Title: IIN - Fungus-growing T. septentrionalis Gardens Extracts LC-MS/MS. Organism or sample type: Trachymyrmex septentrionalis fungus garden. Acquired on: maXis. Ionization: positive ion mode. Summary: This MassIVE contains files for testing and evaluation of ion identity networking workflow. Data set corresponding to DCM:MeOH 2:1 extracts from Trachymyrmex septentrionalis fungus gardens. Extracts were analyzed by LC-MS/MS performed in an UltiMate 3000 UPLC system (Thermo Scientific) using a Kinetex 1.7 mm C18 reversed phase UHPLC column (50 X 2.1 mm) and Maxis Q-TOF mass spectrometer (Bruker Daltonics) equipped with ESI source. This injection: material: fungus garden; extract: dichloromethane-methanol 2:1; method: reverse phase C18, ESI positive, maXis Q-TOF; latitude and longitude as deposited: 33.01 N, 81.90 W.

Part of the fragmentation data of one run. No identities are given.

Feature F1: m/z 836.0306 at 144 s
170.9314: 104
202.7593: 79
212.8793: 60
215.0163: 952
215.0467: 999
215.1868: 43
216.0272: 92
217.0043: 94
217.0307: 140
227.1181: 79
255.0878: 68
277.0896: 118
341.0410: 65
404.1871: 62
407.1485: 83
421.0359: 118
464.7430: 76
465.1495: 103
470.1432: 87
486.3006: 111
499.1115: 92
526.8470: 56
542.0927: 107
542.1285: 45
605.1392: 61
624.1099: 49
633.6772: 91
643.9489: 45
673.9656: 107
676.3101: 46
687.4069: 89
729.1303: 56
734.1588: 69
751.0317: 73
752.0230: 96
790.1361: 96

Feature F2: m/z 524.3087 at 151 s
113.0286: 267
130.0450: 318
135.1281: 133
139.1251: 189
167.1336: 228
173.0697: 187
183.1572: 601
184.1484: 201
217.1135: 999
218.1087: 146
235.1091: 168
237.0015: 140
253.0687: 55
283.1389: 166
296.1640: 86
297.1810: 129
301.1063: 230
303.0882: 213
304.9308: 117
314.1693: 458
332.2055: 70
339.0747: 131
353.2269: 92
357.2768: 84
364.1523: 164
388.8505: 92
410.1930: 152
427.1880: 168
476.0490: 119
522.2177: 180

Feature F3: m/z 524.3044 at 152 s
147.0458: 72
150.1362: 102
167.1296: 95
177.1030: 93
181.0635: 102
183.1323: 124
183.1537: 113
184.1793: 65
193.0858: 71
195.1135: 100
211.1571: 86
217.0034: 88
217.1217: 467
218.1286: 100
240.1034: 95
243.1395: 195
252.0225: 111
253.0676: 117
279.1111: 53
283.0624: 144
294.1247: 92
307.0984: 118
314.1666: 999
315.1678: 91
315.2485: 123
316.1682: 229
316.9126: 53
338.1232: 78
342.0258: 46
375.0671: 72
381.0490: 68
428.7760: 61
429.9431: 56
431.8411: 40
459.6923: 124
479.0731: 110

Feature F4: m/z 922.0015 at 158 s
182.0423: 96
244.1658: 61
251.9865: 79
301.0782: 560
303.0773: 74
305.0999: 49
321.9189: 74
342.1555: 83
347.1029: 58
359.1611: 55
389.0017: 65
415.0243: 43
415.0518: 48
432.8235: 40
529.1132: 56
533.4587: 58
541.1100: 42
552.9880: 79
573.2070: 44
582.9611: 44
585.7169: 65
609.0038: 54
642.2305: 55
644.0189: 41
650.1021: 47
656.2528: 91
683.2777: 43
690.0136: 56
702.1981: 54
714.9824: 82
718.0758: 55
729.1851: 59
757.0037: 40
793.3780: 75
852.2995: 58
922.0126: 999

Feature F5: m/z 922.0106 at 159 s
211.0343: 183
247.0411: 99
298.3527: 79
303.0759: 114
359.0880: 122
411.0388: 78
473.0809: 89
480.0807: 155
498.7973: 70
544.9945: 112
550.7407: 89
555.6462: 101
564.9644: 110
576.2051: 67
589.1362: 78
601.2354: 99
609.3777: 90
637.2921: 148
644.0472: 144
645.0002: 78
677.9869: 89
706.6285: 140
719.0732: 74
723.9641: 74
759.3135: 105
769.1047: 81
773.7443: 129
789.9984: 86
803.1934: 92
836.9074: 71
902.2375: 68
903.6871: 92
905.2874: 83
918.4086: 71
920.4866: 114
922.0140: 999

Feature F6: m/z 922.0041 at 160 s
164.9202: 63
181.8380: 35
193.1279: 66
230.1075: 53
274.9900: 44
302.0599: 30
306.2385: 32
372.1070: 40
387.2210: 71
394.9768: 37
458.9400: 57
462.1882: 67
483.9949: 44
524.9495: 42
536.9992: 52
550.1263: 107
560.2244: 40
563.0545: 42
582.1070: 60
590.1962: 61
620.2252: 61
628.2505: 54
629.2932: 49
678.0365: 47
705.9968: 40
714.9700: 45
718.3694: 70
728.5538: 32
736.1486: 71
738.1050: 73
793.0995: 32
818.0949: 56
844.2609: 34
896.0862: 47
918.4255: 58
922.0001: 999

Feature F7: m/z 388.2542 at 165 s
96.0782: 96
106.0358: 131
107.0919: 235
126.0769: 137
131.0854: 107
133.0863: 999
134.0869: 168
149.0292: 140
157.1375: 102
159.0832: 107
164.0686: 134
173.0053: 111
175.0940: 205
177.1193: 229
178.1116: 161
183.0897: 233
193.1032: 175
211.1319: 124
221.1376: 156
227.1031: 139
239.1332: 210
247.1634: 96
251.0315: 94
251.1115: 147
254.1613: 94
257.0751: 120
266.9868: 111
283.1853: 128
304.1396: 103
307.0868: 105
316.2257: 100
327.1989: 233
340.1642: 122
370.1763: 120
371.2319: 238
372.2253: 187

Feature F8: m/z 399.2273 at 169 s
101.0711: 298
110.0653: 113
116.0738: 109
129.9723: 123
130.0557: 303
131.0597: 142
137.0448: 114
144.0625: 114
147.0763: 276
173.1109: 111
183.1134: 104
188.0069: 97
188.0787: 116
197.1210: 163
209.1297: 108
211.0978: 114
211.1294: 127
213.0980: 172
215.1492: 144
217.1716: 132
222.9554: 111
226.1348: 139
227.1141: 182
228.1012: 111
233.1311: 135
244.1339: 999
244.9950: 116
245.0168: 165
253.1177: 132
255.0861: 121
271.9365: 88
279.0835: 113
294.2797: 194
373.9592: 153
397.1873: 123
399.2224: 104

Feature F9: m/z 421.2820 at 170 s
114.1188: 104
119.0458: 138
129.1091: 155
138.1248: 90
149.9977: 147
159.0122: 177
171.0481: 145
173.0898: 114
179.0601: 85
183.1536: 155
185.0625: 123
186.9835: 141
189.0594: 117
199.0319: 142
201.1259: 103
208.0149: 168
210.1181: 112
211.1470: 999
212.1471: 136
217.0546: 115
239.1382: 171
245.1046: 145
247.1479: 199
248.0874: 96
262.0728: 130
265.0588: 109
273.1884: 90
282.1146: 131
293.1590: 223
307.1348: 133
314.1213: 142
331.2198: 87
360.1856: 107
366.1262: 166
376.1925: 346
377.1968: 179

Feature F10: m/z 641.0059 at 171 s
126.9449: 191
147.1089: 213
156.0748: 332
217.1208: 213
219.0462: 158
227.1134: 191
228.1241: 166
230.1134: 271
253.1092: 202
254.1604: 185
270.1460: 244
291.0685: 166
297.1365: 172
321.1493: 252
350.0038: 199
396.2198: 216
465.1438: 199
466.0642: 230
479.0315: 174
540.8943: 216
547.3221: 188
550.0912: 185
558.0060: 158
569.2347: 313
582.0167: 160
585.1801: 224
587.2469: 166
602.0262: 999
603.0439: 376
604.0222: 163
608.2264: 160
622.0756: 219
625.3139: 210
638.2692: 219
639.2723: 277
641.0154: 335

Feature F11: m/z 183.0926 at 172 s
113.9593: 11
115.0567: 129
115.1022: 16
116.0532: 42
128.0461: 11
128.0681: 12
129.0741: 12
140.0434: 15
141.0658: 17
142.0617: 46
143.0519: 11
155.0724: 10
156.0768: 31
166.0644: 11
166.0901: 5
167.0690: 27
168.0706: 83
169.0847: 13
183.0935: 999

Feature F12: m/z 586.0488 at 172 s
120.0811: 195
146.0319: 185
201.1358: 140
214.0942: 131
214.1861: 267
216.0544: 191
227.1744: 150
242.0446: 142
243.9498: 189
244.1214: 142
246.1398: 142
256.1201: 176
258.1823: 172
269.9906: 150
285.9341: 133
329.1118: 131
355.0693: 156
367.0965: 137
394.0137: 135
413.9997: 133
436.2098: 174
440.3466: 146
441.1744: 148
455.9931: 205
456.9940: 172
467.2196: 203
473.9937: 152
476.0085: 172
483.7466: 156
502.9908: 156
506.1052: 183
557.9988: 999
558.0388: 812
559.0118: 304
573.9814: 201
575.8171: 150

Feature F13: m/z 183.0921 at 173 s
115.0600: 999
131.0873: 370
142.0744: 877
142.8351: 162
143.0806: 266
168.0780: 492
168.9841: 327
181.0698: 435

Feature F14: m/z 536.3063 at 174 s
98.0986: 142
116.0688: 222
128.0763: 191
138.0580: 116
165.1032: 142
167.1555: 999
168.1549: 159
183.0970: 98
195.1525: 570
223.1217: 118
223.1482: 981
229.0881: 102
229.1158: 193
230.1180: 126
231.0522: 104
231.1163: 171
242.1003: 130
259.1021: 122
263.1821: 120
268.0188: 163
268.9663: 142
280.0558: 297
287.0263: 126
299.1320: 92
326.1691: 702
327.1699: 132
329.1153: 183
356.9942: 100
370.2232: 128
396.2650: 102
409.1277: 145
412.1482: 195
415.0870: 108
426.0031: 118
449.1235: 175
466.1514: 108

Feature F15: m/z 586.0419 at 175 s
129.1295: 191
150.0537: 171
159.1089: 153
169.1806: 220
171.1444: 203
196.1070: 142
215.1015: 189
220.9368: 210
227.1145: 146
232.9166: 185
233.0678: 193
264.1095: 234
274.0965: 269
279.1407: 185
292.1621: 145
292.9103: 151
293.0945: 155
314.1668: 193
358.1515: 179
373.9984: 250
393.9792: 332
394.9756: 181
402.1044: 146
412.9667: 195
413.0565: 250
413.9565: 157
423.0912: 185
475.9671: 350
475.9991: 187
476.2638: 169
483.2268: 140
503.1532: 155
538.2598: 149
557.9955: 999
558.0298: 676
586.0475: 195

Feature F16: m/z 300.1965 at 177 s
95.0826: 127
99.0453: 41
102.0921: 999
105.0714: 105
113.0939: 130
115.0361: 129
121.1057: 149
123.1164: 527
129.0990: 48
142.1338: 107
143.1163: 86
145.0479: 178
147.0789: 88
153.0557: 67
159.0721: 121
166.0919: 102
184.9757: 110
193.1014: 67
193.1435: 170
202.1085: 254
204.1121: 77
206.0887: 70
215.0199: 83
216.1236: 392
220.1715: 95
221.1246: 59
239.1249: 87
242.1273: 98
251.1084: 67
253.1975: 59
255.0517: 88
257.2450: 98
262.1034: 56
295.1840: 42

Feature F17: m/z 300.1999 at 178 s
95.0841: 217
97.1058: 180
102.0930: 999
105.0694: 142
121.0216: 125
121.0356: 215
123.1113: 677
130.0711: 107
131.0373: 195
145.0076: 178
145.0509: 123
155.0003: 140
159.1234: 140
180.0626: 155
181.0982: 129
184.0673: 166
189.1732: 145
193.1289: 132
193.1560: 147
202.0997: 315
202.1686: 129
203.1514: 118
205.9830: 158
208.9478: 121
209.0987: 144
216.1195: 239
217.1360: 142
220.1804: 180
228.1247: 169
233.0117: 112
239.0796: 313
239.1813: 116
240.0938: 138
250.1406: 121
283.1115: 129
298.2061: 281

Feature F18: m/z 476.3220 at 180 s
107.0833: 53
113.0656: 69
120.0776: 82
130.0656: 56
133.0915: 999
151.0814: 50
167.0566: 70
170.1281: 61
171.0611: 65
177.0886: 68
177.1202: 369
201.0316: 56
221.1496: 100
222.1550: 97
224.0563: 75
229.1558: 53
233.0154: 59
245.1155: 61
269.1669: 54
283.0923: 50
291.1380: 53
296.0609: 45
299.0397: 50
301.0984: 58
311.0742: 70
323.0638: 48
327.1761: 47
327.2116: 92
328.2099: 49
337.1877: 81
348.1749: 45
376.1532: 54
414.1879: 72
416.2612: 50
459.3099: 237
460.3080: 71

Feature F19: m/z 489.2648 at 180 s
120.0876: 180
154.0778: 178
172.1210: 95
217.1268: 124
217.1454: 149
245.1365: 999
246.1241: 85
246.1463: 177

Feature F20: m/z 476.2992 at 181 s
133.0923: 999
134.0941: 311
138.0611: 129
139.0999: 117
143.0638: 147
151.0998: 170
156.0616: 147
161.0117: 198
166.1071: 210
172.0907: 139
175.1018: 145
177.0938: 283
177.1280: 295
190.0417: 166
193.0454: 153
209.1215: 190
214.9292: 147
215.0973: 143
215.1645: 169
216.1322: 180
225.0267: 117
235.1070: 129
264.9285: 147
284.0862: 149
288.1835: 141
292.0717: 121
299.0740: 121
301.0506: 159
305.0589: 178
317.1135: 129
340.1228: 172
354.2383: 178
361.0812: 145
420.1266: 145
459.2188: 291
459.3028: 196

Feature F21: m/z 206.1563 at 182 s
105.0732: 73
107.0160: 67
107.0460: 999
108.0528: 426
108.9559: 52
118.0560: 103
136.0732: 154
139.0086: 91
177.1501: 109
189.1138: 154
201.0689: 107

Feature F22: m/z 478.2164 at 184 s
116.0721: 223
116.1015: 81
116.1490: 66
117.0746: 60
119.0425: 83
136.0785: 999
137.0848: 109
138.0902: 84
171.1101: 42
172.0953: 126
190.1286: 61
199.1142: 51
228.0553: 44
234.1177: 47
235.0817: 50
235.1433: 43
236.0366: 56
242.0881: 43
262.0828: 43
271.1936: 53
279.1414: 160
279.2173: 44
281.1222: 43
299.0796: 50
315.1041: 58
415.1879: 49

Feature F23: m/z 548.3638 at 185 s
99.0848: 210
109.1084: 225
133.0860: 999
148.1168: 143
161.1233: 150
162.0894: 129
174.0992: 138
177.1132: 183
177.1361: 132
179.0017: 136
185.0285: 132
209.1398: 127
216.1282: 205
217.1485: 221
221.1419: 140
233.0670: 183
244.1304: 189
246.8928: 127
247.1497: 136
267.1078: 160
284.1967: 198
285.1440: 134
290.0901: 118
311.1101: 169
315.1553: 121
330.0520: 138
352.2064: 138
381.0031: 136
417.2101: 174
438.7213: 154
503.3028: 306
505.3165: 147
510.1356: 123
514.1750: 134
533.2063: 127
548.3658: 145

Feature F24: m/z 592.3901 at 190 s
127.0505: 131
133.0939: 999
134.0867: 167
159.0636: 158
170.0770: 131
182.1228: 167
190.9972: 154
206.1405: 147
212.1785: 172
216.1420: 131
221.1425: 163
225.0719: 170
231.0992: 121
239.1534: 115
247.1017: 149
257.0164: 124
260.8748: 163
266.1643: 119
270.1786: 183
293.1285: 145
293.1698: 137
304.1080: 108
316.1677: 185
346.1529: 137
363.1712: 165
409.2171: 115
415.2527: 170
418.1586: 122
455.0309: 114
480.1390: 121
501.1316: 117
536.0423: 128
541.6064: 186
545.1375: 121
549.3969: 204
592.3898: 302

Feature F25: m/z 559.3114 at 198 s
97.0646: 171
109.0651: 135
111.0713: 129
114.0598: 188
125.0573: 526
143.0685: 999
149.0945: 173
166.0891: 205
167.1168: 213
175.0114: 241
177.0934: 160
196.1153: 127
209.1263: 177
221.1225: 188
229.1239: 177
231.0298: 135
237.1449: 173
240.1561: 207
253.1388: 127
261.0923: 165
271.1447: 141
296.0880: 135
301.1351: 167
312.1172: 171
319.1417: 148
321.0500: 171
337.0081: 158
347.1512: 230
369.9735: 175
377.1858: 196
386.1262: 192
397.0253: 169
416.0572: 146
456.2444: 139
498.2194: 184
541.2671: 150

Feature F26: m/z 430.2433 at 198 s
97.1042: 52
99.0433: 75
99.0581: 49
115.0387: 126
123.1188: 143
159.0641: 290
176.0936: 75
216.1259: 999
217.1263: 175
242.1418: 46
430.2449: 67

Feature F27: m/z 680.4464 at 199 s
100.0765: 124
115.0824: 170
120.0804: 117
133.0854: 999
169.1338: 119
177.1144: 261
177.1370: 173
191.1436: 159
214.1198: 162
221.1388: 115
235.1235: 177
270.1399: 115
290.1164: 126
291.0406: 112
309.1946: 238
312.1811: 209
353.2195: 119
356.9876: 139
358.2706: 191
362.0516: 124
375.2182: 166
395.0781: 142
395.1530: 117
399.2123: 112
406.2098: 128
414.7644: 162
431.1559: 144
438.1114: 124
477.9888: 126
551.1959: 135
561.1800: 123
577.2939: 166
622.0352: 184
623.2578: 171
635.3726: 285
661.2154: 124

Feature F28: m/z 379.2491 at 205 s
98.0985: 195
107.0866: 156
111.0592: 138
111.0799: 290
115.0629: 165
130.1558: 156
133.0870: 999
135.0796: 402
136.0839: 299
145.0222: 154
147.0775: 199
163.0795: 175
174.0747: 248
177.1132: 292
186.8346: 189
192.0652: 136
209.1190: 441
209.1457: 235
217.0261: 160
218.0936: 142
225.9980: 136
231.1207: 173
231.1627: 165
232.0254: 166
232.0707: 183
240.1067: 171
241.1521: 154
244.0814: 187
249.1330: 134
263.1548: 140
265.1516: 227
281.2004: 152
316.0644: 165
320.1413: 138
327.1320: 142
371.2277: 280

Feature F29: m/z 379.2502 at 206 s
96.0558: 137
105.0542: 114
111.0758: 175
115.0754: 152
117.0932: 182
120.0881: 160
124.0709: 147
128.1073: 150
133.0861: 999
135.0747: 294
159.1013: 95
171.1002: 97
177.1123: 500
181.0100: 105
183.0940: 122
199.0699: 130
203.1125: 120
208.0622: 175
209.1191: 438
218.1107: 179
221.1514: 114
224.9776: 115
231.1635: 237
233.0776: 95
242.1611: 202
258.1164: 122
265.1613: 134
273.1494: 95
279.0245: 129
297.9390: 105
311.2080: 104
320.1610: 110
333.1855: 110
357.3018: 104
363.2542: 105
368.2096: 94

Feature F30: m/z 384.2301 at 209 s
117.0560: 200
123.0185: 293
123.0521: 198
124.0857: 711
129.0542: 234
133.0901: 999
149.1093: 189
152.0619: 178
163.0549: 223
170.0618: 254
173.1006: 344
177.1127: 206
186.1572: 147
191.0369: 234
202.1085: 172
204.0528: 164
205.1345: 175
206.0378: 260
239.1242: 257
253.1298: 133
275.0291: 186
277.1006: 265
285.0573: 181
291.1439: 251
295.1507: 200
297.0493: 231
307.0007: 195
320.1166: 189
321.1681: 203
324.2239: 155
338.3566: 130
347.1380: 209
352.1656: 144
354.1232: 130
366.0823: 130
382.2658: 161

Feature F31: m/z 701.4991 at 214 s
111.0858: 15
125.0584: 18
143.0741: 14
178.9873: 19
189.0541: 15
192.0467: 14
200.8672: 15
217.0844: 19
235.1315: 16
245.1366: 13
303.1505: 16
311.1188: 13
319.2029: 14
320.6775: 22
330.1327: 16
342.1699: 15
374.7156: 19
377.1782: 17
379.0350: 15
385.2148: 35
418.3280: 16
427.2488: 14
431.1559: 13
437.3439: 14
447.1690: 15
455.0140: 13
478.7657: 15
488.2935: 14
539.2575: 16
553.2558: 17
571.0728: 19
644.0034: 20
658.2484: 14
683.5325: 15
684.1482: 17
701.4992: 999

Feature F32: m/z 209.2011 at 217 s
107.0427: 145
109.0080: 85
118.9442: 68
127.0951: 110
127.1185: 349
132.9948: 101
135.0854: 98
137.0731: 81
145.0633: 70
147.0618: 108
150.0653: 93
150.0895: 77
154.9958: 95
159.0786: 66
178.9699: 65
181.0429: 73
201.0279: 73
209.2031: 999

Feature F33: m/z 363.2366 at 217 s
105.0292: 131
111.0318: 234
115.0758: 999
125.0944: 139
133.0611: 135
141.0678: 234
152.1036: 170
153.0597: 226
155.0739: 351
160.0759: 129
161.1136: 127
163.0827: 218
173.0734: 307
183.1169: 157
190.1769: 137
193.0142: 184
193.0341: 147
195.1202: 212
197.1171: 174
199.0271: 188
199.0934: 190
203.0989: 210
214.0800: 147
231.1645: 252
232.0855: 137
232.1419: 190
245.0855: 123
251.0256: 129
256.1075: 137
261.1405: 412
262.1352: 141
274.0781: 149
317.0413: 234
319.1866: 131
342.2908: 139
344.2107: 137

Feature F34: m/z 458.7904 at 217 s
111.0681: 137
133.0864: 999
155.0927: 213
159.1013: 143
161.0758: 125
161.1184: 125
171.0429: 271
174.0876: 249
175.0917: 159
177.1129: 414
178.1210: 205
190.0548: 123
209.1042: 147
209.1237: 133
217.0416: 143
221.1310: 243
224.8160: 133
225.1049: 205
243.0290: 149
261.1203: 117
276.1812: 123
282.1890: 137
284.1607: 161
287.0822: 203
327.2030: 171
381.1542: 129
382.1594: 163
396.1967: 149
397.1797: 135
412.1481: 121
415.1500: 219
420.3316: 193
427.1884: 155
443.0298: 127
456.2137: 318
457.2516: 135

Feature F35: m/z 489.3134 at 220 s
102.0667: 231
111.0800: 80
113.0566: 77
115.0752: 271
117.0981: 67
133.0848: 999
137.0954: 81
144.0740: 79
146.0895: 76
149.0871: 84
155.0948: 80
159.1033: 75
173.0444: 91
175.0963: 133
177.1101: 769
199.1040: 81
202.1550: 81
211.1819: 70
231.0819: 72
239.1478: 105
239.9904: 67
277.0210: 80
283.1902: 68
308.1823: 113
310.1987: 67
345.1808: 79
363.0489: 84
368.1578: 67
394.1263: 67
437.2087: 101
439.3093: 76
470.9873: 70
472.1969: 70
480.1440: 67

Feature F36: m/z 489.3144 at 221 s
102.0677: 390
111.0413: 192
117.0900: 237
133.0881: 999
135.1037: 192
147.0480: 182
168.1098: 143
177.1114: 567
191.0646: 136
191.1314: 164
195.1226: 291
207.1449: 114
221.1371: 340
237.0683: 120
243.1458: 132
264.0753: 156
287.1768: 136
289.0556: 119
294.1354: 169
299.1167: 110
300.1483: 149
306.1622: 140
309.1974: 143
311.1407: 143
323.1776: 146
327.0757: 151
337.1962: 140
339.1850: 115
350.6629: 192
361.0278: 136
361.1999: 146
397.2289: 127
448.7384: 135
459.2726: 146
460.2141: 132
486.2101: 127

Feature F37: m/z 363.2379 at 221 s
97.0641: 314
99.0414: 125
99.0794: 109
110.0701: 84
115.0756: 999
117.0915: 87
132.0567: 84
135.0953: 115
135.1215: 85
137.0415: 97
149.1055: 79
150.0227: 87
154.0364: 167
155.0639: 119
157.0991: 78
163.0361: 114
173.1414: 57
176.1050: 146
185.0581: 88
189.0423: 85
208.0043: 67
229.1417: 129
231.1614: 346
235.0923: 96
240.1341: 97
256.2046: 74
269.9877: 69
271.1306: 78
278.0292: 111
281.0963: 57
301.1667: 70
305.1240: 67
320.1894: 78
341.2463: 79
345.2216: 132
346.2417: 111

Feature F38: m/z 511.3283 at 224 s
95.0802: 147
102.0683: 299
113.0522: 195
124.0813: 330
133.0864: 999
134.0897: 193
134.1145: 162
155.1016: 358
166.0907: 150
171.0308: 137
177.1141: 470
185.1273: 137
187.1315: 175
189.0486: 208
192.0569: 165
196.0854: 156
207.1012: 167
227.1033: 160
228.1002: 176
229.1582: 141
243.1440: 156
246.9736: 137
258.1110: 175
266.1761: 154
278.0905: 147
313.2213: 158
325.1462: 137
353.9372: 160
365.0828: 189
372.1867: 160
419.0455: 171
431.0895: 191
451.1028: 150
508.7181: 139
509.0397: 221
509.1996: 351

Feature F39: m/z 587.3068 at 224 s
107.0553: 77
111.0809: 999
125.0601: 736
139.0728: 107
143.0709: 366
143.1302: 77
145.0068: 94
168.0001: 85
183.1176: 70
184.0787: 102
199.1214: 74
226.9779: 74
227.9218: 79
235.1309: 69
253.1565: 106
257.1954: 69
279.1396: 71
299.0729: 78
299.1444: 91
335.1458: 90
361.1269: 79
371.2093: 80
379.1320: 75
413.9763: 81
417.2430: 81
425.1816: 70
455.9828: 146
456.9923: 86
476.0011: 102
495.9968: 155
499.7092: 75
506.1696: 71
558.0159: 476
559.0110: 89
584.2766: 82
587.3021: 79

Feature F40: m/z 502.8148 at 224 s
115.0751: 215
117.0375: 169
131.0682: 184
133.0895: 667
134.9804: 175
135.0413: 258
135.0804: 999
140.0692: 287
143.0672: 192
165.0815: 199
180.9950: 190
183.1028: 222
191.1066: 486
195.1361: 175
197.1219: 186
201.1372: 327
207.0517: 205
209.1174: 661
210.1173: 319
267.1255: 171
273.1246: 232
279.1811: 184
305.1490: 186
316.7675: 190
318.1622: 239
319.1736: 215
326.1949: 175
336.2074: 211
341.0470: 184
343.1621: 173
345.1115: 186
370.6554: 167
429.2067: 207
451.2547: 201
483.1845: 186
500.2521: 182
